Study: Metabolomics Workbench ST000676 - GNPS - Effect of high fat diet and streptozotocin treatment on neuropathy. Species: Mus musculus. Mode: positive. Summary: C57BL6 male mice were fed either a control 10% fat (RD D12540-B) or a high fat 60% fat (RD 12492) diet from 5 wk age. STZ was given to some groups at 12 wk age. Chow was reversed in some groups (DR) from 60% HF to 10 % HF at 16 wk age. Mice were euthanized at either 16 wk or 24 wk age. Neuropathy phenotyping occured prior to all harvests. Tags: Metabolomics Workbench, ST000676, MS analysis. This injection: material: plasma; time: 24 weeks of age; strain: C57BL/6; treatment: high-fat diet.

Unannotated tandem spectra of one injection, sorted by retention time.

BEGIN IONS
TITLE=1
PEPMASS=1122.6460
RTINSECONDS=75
1122.6504 98
1112.7043 3
1112.6624 4
1111.6708 25
1110.6691 12
1109.6960 4
1109.6476 9
1088.6909 2
1087.7156 2
1087.6520 4
1085.6703 2
1064.6814 100
1063.6799 7
1062.6462 4
591.3456 2
590.3228 7
568.3430 7
567.3216 4
566.3278 9
544.3397 6
542.3128 2
END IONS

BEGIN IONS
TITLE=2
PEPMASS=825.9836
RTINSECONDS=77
825.9805 85
591.3215 4
590.3228 35
582.3023 3
569.3492 2
568.3394 13
567.3192 4
566.3190 96
563.3232 2
544.3412 20
543.3251 10
542.3212 100
531.2555 7
520.3369 6
507.2482 23
483.2466 17
184.0735 5
104.1066 4
END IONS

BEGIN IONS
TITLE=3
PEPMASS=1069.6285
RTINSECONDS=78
1069.6288 90
568.3396 42
544.3390 100
526.3272 2
184.0732 2
END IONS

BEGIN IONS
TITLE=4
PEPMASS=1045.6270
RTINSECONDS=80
1045.6289 94
568.3376 8
544.3406 85
526.3317 2
520.3403 100
502.3302 2
184.0732 3
END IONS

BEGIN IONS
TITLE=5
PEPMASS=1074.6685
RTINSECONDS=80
1074.6547 100
1064.6736 4
1063.6636 37
1062.6628 6
1061.6539 15
1040.6785 1
1039.6703 13
568.3373 1
567.3270 1
566.3225 4
549.2848 1
548.2734 1
546.3481 1
545.3442 2
544.3392 7
543.3217 2
542.3223 7
521.3483 2
520.3414 10
483.2461 1
END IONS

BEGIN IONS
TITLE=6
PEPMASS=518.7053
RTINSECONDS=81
502.3212 5
501.3107 4
500.3189 5
487.7613 4
473.2069 3
460.2543 5
459.2439 100
455.1947 15
361.2719 2
314.2782 4
313.2722 32
184.0738 25
146.9797 27
104.1074 4
END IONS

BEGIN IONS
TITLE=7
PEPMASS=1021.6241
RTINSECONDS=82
1021.6276 65
544.3387 21
520.3389 100
502.3265 3
496.3366 5
END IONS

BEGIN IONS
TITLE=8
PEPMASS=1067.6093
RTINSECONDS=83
1067.5990 7
1061.6545 2
590.3264 4
566.3210 70
564.5109 2
548.3549 3
547.3565 7
546.3522 7
545.3404 4
542.3228 100
522.3471 7
521.3439 12
520.3378 10
507.2386 3
483.2459 5
END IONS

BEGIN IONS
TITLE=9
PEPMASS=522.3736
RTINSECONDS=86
520.6898 7
504.3365 75
502.3279 3
445.2614 3
339.2806 5
186.0777 33
185.0758 46
184.0727 100
124.9992 5
105.1109 10
104.1073 26
86.0956 5
END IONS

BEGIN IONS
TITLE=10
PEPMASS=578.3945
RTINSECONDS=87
578.3943 15
520.3398 100
502.3307 7
184.0732 11
104.1077 2
END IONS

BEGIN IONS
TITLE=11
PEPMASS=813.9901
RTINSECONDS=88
811.4052 3
778.1230 2
617.1789 3
590.3284 11
568.3337 19
567.3140 5
566.3160 55
544.3418 7
543.3144 7
542.3222 100
520.3268 2
518.3342 6
518.3152 8
509.2581 4
507.2444 15
484.2599 3
483.2512 19
483.2173 3
459.2338 3
400.3407 16
184.0716 2
104.1069 5
END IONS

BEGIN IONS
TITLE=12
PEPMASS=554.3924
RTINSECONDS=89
554.3936 16
496.3405 100
478.3282 6
184.0728 28
END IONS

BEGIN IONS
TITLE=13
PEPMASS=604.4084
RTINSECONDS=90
604.4082 18
546.3554 100
528.3464 5
184.0719 15
END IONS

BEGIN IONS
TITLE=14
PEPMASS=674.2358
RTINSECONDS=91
674.2269 26
657.3282 2
616.1770 56
614.1789 100
184.0721 3
END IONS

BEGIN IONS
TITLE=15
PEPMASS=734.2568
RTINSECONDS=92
734.2559 10
676.4186 4
674.2288 20
616.1747 100
549.3415 3
548.3366 4
518.3200 2
END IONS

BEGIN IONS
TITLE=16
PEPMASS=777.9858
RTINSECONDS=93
777.9886 49
760.5706 6
760.5369 2
720.4158 2
718.2347 5
616.1980 7
592.3696 14
591.3697 7
542.3202 38
534.3206 4
519.3168 3
518.3616 4
518.3217 100
496.3408 13
483.2461 11
459.2491 20
221.1341 4
133.0853 3
104.1094 5
END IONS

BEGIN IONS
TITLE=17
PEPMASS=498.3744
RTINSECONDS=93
496.7645 6
480.3362 65
478.3277 3
421.2622 3
315.2796 6
314.2768 3
186.0766 39
185.0759 52
184.0726 100
166.0624 2
124.9990 7
106.1119 3
105.1099 9
104.1068 24
86.0963 5
END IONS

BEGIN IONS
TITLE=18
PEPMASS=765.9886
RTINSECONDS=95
765.9880 27
519.3257 4
518.3221 100
459.2498 19
END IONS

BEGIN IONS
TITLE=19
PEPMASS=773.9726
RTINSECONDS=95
773.9792 58
714.1587 9
611.1609 3
610.1703 3
535.3152 4
534.2949 100
518.3153 44
496.3437 4
496.3282 2
475.2166 25
459.2510 16
184.0729 2
104.1055 6
END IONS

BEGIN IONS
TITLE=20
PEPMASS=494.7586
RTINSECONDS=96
478.3691 32
478.3367 81
478.2194 48
477.4065 32
477.2276 32
449.2141 62
436.1851 46
435.1653 69
431.1790 69
185.0678 10
184.0901 45
184.0690 100
136.9258 9
104.1046 30
END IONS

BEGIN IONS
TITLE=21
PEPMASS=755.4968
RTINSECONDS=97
755.4955 29
519.3287 46
518.3220 100
497.3427 32
496.3416 67
478.3305 3
460.2523 6
459.2460 12
184.0733 7
104.1063 4
END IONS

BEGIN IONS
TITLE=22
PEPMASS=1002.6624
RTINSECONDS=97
1002.6600 92
992.6773 13
991.6762 100
518.3211 12
496.3391 22
END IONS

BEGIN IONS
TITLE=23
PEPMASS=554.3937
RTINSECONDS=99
554.3947 14
496.3402 100
478.3304 9
184.0729 13
104.1072 3
END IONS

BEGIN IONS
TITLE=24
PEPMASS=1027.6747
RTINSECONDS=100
1027.6661 100
1024.3604 1
1017.7004 1
1016.6928 1
1015.6658 11
1014.7285 1
1014.6616 21
1013.6583 27
992.6809 1
991.6762 17
568.3309 1
546.3510 2
545.3425 4
544.3332 4
522.3582 1
520.3369 2
519.3258 9
518.3222 19
497.3502 2
496.3405 8
478.3405 1
459.2448 2
END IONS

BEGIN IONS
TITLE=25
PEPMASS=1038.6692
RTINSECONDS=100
1038.6547 100
1014.6805 1
1014.6432 2
1013.6500 17
1011.6427 1
568.3354 3
544.3451 1
544.3201 1
543.3239 2
542.3233 1
519.3231 3
518.3248 12
509.2607 1
497.3468 1
496.3452 1
496.3166 1
459.2558 1
104.1053 1
END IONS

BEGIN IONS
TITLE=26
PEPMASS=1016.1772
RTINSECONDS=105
1016.1709 100
1014.6669 13
1013.7064 2
1013.6633 11
1013.5992 1
992.6814 14
991.6736 11
789.4980 1
544.3430 3
523.3870 1
523.3496 1
522.3524 5
520.3314 5
519.3348 4
518.3319 4
518.3128 3
510.3498 1
497.3464 3
496.3428 9
459.2444 2
184.0698 1
104.1066 1
END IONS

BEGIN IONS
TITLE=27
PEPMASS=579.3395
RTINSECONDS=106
549.1668 4
521.3571 8
521.3356 5
301.1425 100
184.0716 3
117.0105 2
END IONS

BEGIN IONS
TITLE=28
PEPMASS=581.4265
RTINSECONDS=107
523.3603 100
522.3580 13
505.3464 6
185.0758 2
184.0732 9
END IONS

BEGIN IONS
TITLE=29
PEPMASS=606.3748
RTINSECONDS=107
606.3772 100
554.3163 1
548.3708 16
523.3768 1
523.3611 1
522.3547 1
496.3501 1
184.0727 23
124.9989 1
END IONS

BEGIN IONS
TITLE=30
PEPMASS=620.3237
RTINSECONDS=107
620.3270 100
560.3047 13
522.3622 1
504.2793 7
501.2258 3
457.1985 4
445.2064 3
441.2023 1
321.2103 3
296.0536 1
236.9828 1
184.0720 12
162.9465 1
104.1065 4
END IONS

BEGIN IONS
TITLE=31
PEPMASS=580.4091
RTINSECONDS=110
580.4087 14
522.3563 100
504.3470 8
184.0733 12
104.1071 3
END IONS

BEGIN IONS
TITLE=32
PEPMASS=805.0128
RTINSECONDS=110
805.0118 27
545.3393 4
544.3375 100
485.2657 17
END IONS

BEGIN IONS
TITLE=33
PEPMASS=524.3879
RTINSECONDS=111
522.6971 6
506.3524 81
504.3430 5
447.2814 3
341.2977 5
186.0774 32
185.0767 44
184.0733 100
125.0005 5
105.1102 10
104.1071 27
86.0970 4
END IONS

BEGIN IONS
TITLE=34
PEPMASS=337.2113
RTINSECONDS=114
337.2109 47
320.2908 30
319.2725 2
319.1944 32
279.0959 5
170.1614 2
152.0998 23
151.0961 42
133.0837 3
90.0623 2
89.0597 11
59.0623 100
END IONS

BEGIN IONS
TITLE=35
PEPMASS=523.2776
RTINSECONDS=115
521.6949 6
505.3493 62
446.2748 3
340.2940 6
258.1097 3
185.0757 30
184.0727 100
124.9985 5
105.1102 6
104.1071 23
86.0965 3
59.0626 4
END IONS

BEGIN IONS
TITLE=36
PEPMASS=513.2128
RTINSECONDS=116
513.2137 44
495.3553 3
457.1520 100
186.0768 3
185.0750 3
184.0725 4
END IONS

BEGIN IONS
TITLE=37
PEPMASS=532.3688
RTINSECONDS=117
530.6459 2
473.2646 100
429.2384 2
327.2904 11
146.9810 6
104.1071 13
END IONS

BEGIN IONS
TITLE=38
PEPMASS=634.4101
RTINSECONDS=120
634.4072 89
617.1779 100
616.1840 5
616.1548 3
614.3326 4
574.1790 2
572.1837 21
561.1525 2
558.1865 3
556.1608 2
556.1300 2
510.3451 2
499.1588 12
498.1608 2
184.0714 13
104.1056 2
END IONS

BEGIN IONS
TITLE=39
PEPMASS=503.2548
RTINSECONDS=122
503.2599 100
501.7271 3
486.2904 6
447.1950 39
435.1801 4
435.1549 7
379.1167 3
369.1869 4
362.2876 3
313.1237 20
283.1025 9
229.0037 4
227.0475 5
175.0184 2
171.1202 11
83.0505 3
END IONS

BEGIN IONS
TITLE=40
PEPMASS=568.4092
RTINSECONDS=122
568.4097 16
510.3561 100
492.3434 7
184.0732 11
104.1066 2
END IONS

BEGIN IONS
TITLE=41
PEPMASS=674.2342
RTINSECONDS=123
674.2302 33
616.1791 100
614.3358 3
614.1817 59
557.1614 2
184.0741 3
END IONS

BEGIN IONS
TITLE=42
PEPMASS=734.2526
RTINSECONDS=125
734.2537 18
674.2283 22
638.1580 3
616.1793 100
END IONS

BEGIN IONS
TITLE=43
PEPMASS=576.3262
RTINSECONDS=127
576.3262 100
574.4872 1
531.2762 32
433.1538 1
411.1832 3
397.1996 5
307.1190 2
263.1278 5
235.1475 1
133.0646 2
119.0848 12
88.1123 18
END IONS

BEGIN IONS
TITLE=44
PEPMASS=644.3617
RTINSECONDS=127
608.2503 4
584.2926 14
562.3406 7
562.3180 11
546.3654 15
546.3438 31
541.2338 8
541.2098 7
532.3420 7
532.2916 4
531.2722 100
487.2960 4
411.2043 5
411.1728 9
397.2165 9
397.2001 9
376.0656 3
307.1140 10
263.1328 7
247.1309 4
133.0650 9
119.0852 16
END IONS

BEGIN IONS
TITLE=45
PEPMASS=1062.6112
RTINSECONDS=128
1062.6178 48
574.3445 2
554.2632 11
553.2552 10
532.3359 100
531.3602 3
530.3714 3
473.2898 2
END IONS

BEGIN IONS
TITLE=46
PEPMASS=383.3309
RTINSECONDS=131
383.3317 100
365.3412 1
365.3220 1
323.1857 1
311.2109 1
301.2118 6
301.1419 24
247.2314 1
173.1326 1
157.0954 1
151.1458 1
149.1310 1
119.0848 2
95.0841 1
81.0710 1
END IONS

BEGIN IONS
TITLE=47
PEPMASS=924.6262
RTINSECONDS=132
546.3576 7
531.2764 4
394.3531 100
377.3235 51
195.1216 17
END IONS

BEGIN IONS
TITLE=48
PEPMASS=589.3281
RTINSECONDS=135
589.3279 100
587.4503 3
531.2755 3
119.0848 1
59.0626 30
END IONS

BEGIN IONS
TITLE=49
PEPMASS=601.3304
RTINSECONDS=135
601.3297 100
533.2834 3
519.3195 2
345.2113 18
184.0705 6
133.0869 1
71.0629 15
END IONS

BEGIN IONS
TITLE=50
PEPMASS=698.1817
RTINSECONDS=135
698.1835 70
656.1729 14
639.3250 2
638.1605 100
594.1694 17
579.1545 2
521.1403 11
498.1470 2
END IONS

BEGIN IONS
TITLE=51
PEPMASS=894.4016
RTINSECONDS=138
894.4026 100
656.1726 11
638.1604 66
616.1778 7
594.1685 7
521.1409 3
END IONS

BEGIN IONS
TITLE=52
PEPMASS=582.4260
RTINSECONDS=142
582.4263 14
524.3719 100
506.3627 9
184.0732 11
104.1075 3
END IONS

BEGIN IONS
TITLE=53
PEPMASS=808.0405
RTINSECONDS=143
808.0369 33
547.3597 4
546.3553 100
487.2816 18
END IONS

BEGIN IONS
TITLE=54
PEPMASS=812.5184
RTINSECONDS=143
812.5165 100
809.9122 1
794.4749 1
760.3798 2
754.4800 2
701.2927 2
680.4075 1
577.3276 1
577.2904 2
547.3779 1
547.3554 1
546.3679 2
546.3393 1
524.3850 3
524.3604 9
506.3837 1
506.3554 2
184.0750 3
104.1083 2
END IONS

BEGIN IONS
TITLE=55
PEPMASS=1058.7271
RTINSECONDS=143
1058.7266 93
1048.7308 10
1047.7415 100
546.3521 10
524.3726 20
END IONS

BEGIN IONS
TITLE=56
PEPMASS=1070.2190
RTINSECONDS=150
1070.2195 100
547.3577 32
546.3549 78
488.2853 5
487.2800 17
END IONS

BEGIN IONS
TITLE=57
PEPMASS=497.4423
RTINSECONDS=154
495.8885 2
495.8491 2
480.3968 74
479.4014 2
479.3365 8
342.3093 4
284.1789 93
283.1756 100
240.1571 3
239.1478 5
221.1349 2
195.1198 5
185.0788 2
184.0713 13
178.1161 5
177.1104 15
134.0870 10
133.0850 28
104.1071 3
90.0620 4
89.0595 22
END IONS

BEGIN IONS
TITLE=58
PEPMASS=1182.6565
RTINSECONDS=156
1182.6615 89
617.1868 10
616.1798 8
546.3561 100
487.2787 3
END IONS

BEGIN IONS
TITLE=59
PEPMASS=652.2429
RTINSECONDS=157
652.2455 11
645.3227 5
644.3120 5
637.3107 14
635.2932 93
616.1754 5
579.2168 15
506.3109 7
186.0751 13
185.0741 19
184.0712 100
END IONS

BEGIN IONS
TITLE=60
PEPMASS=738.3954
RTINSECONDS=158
637.3058 100
581.2459 34
525.1937 2
525.1706 2
102.1271 63
102.0903 9
101.1089 2
END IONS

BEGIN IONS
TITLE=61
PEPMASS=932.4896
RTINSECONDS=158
932.4882 19
654.3334 60
637.3074 100
581.2423 10
279.1584 2
END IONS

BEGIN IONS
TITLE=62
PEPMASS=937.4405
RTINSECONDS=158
937.4437 100
659.2894 100
301.1408 40
END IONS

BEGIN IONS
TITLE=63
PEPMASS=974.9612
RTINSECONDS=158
974.9626 93
966.4457 5
660.2930 7
659.2877 71
655.3386 4
654.3304 26
640.3146 2
639.3132 5
638.3084 17
637.3060 100
581.2444 11
END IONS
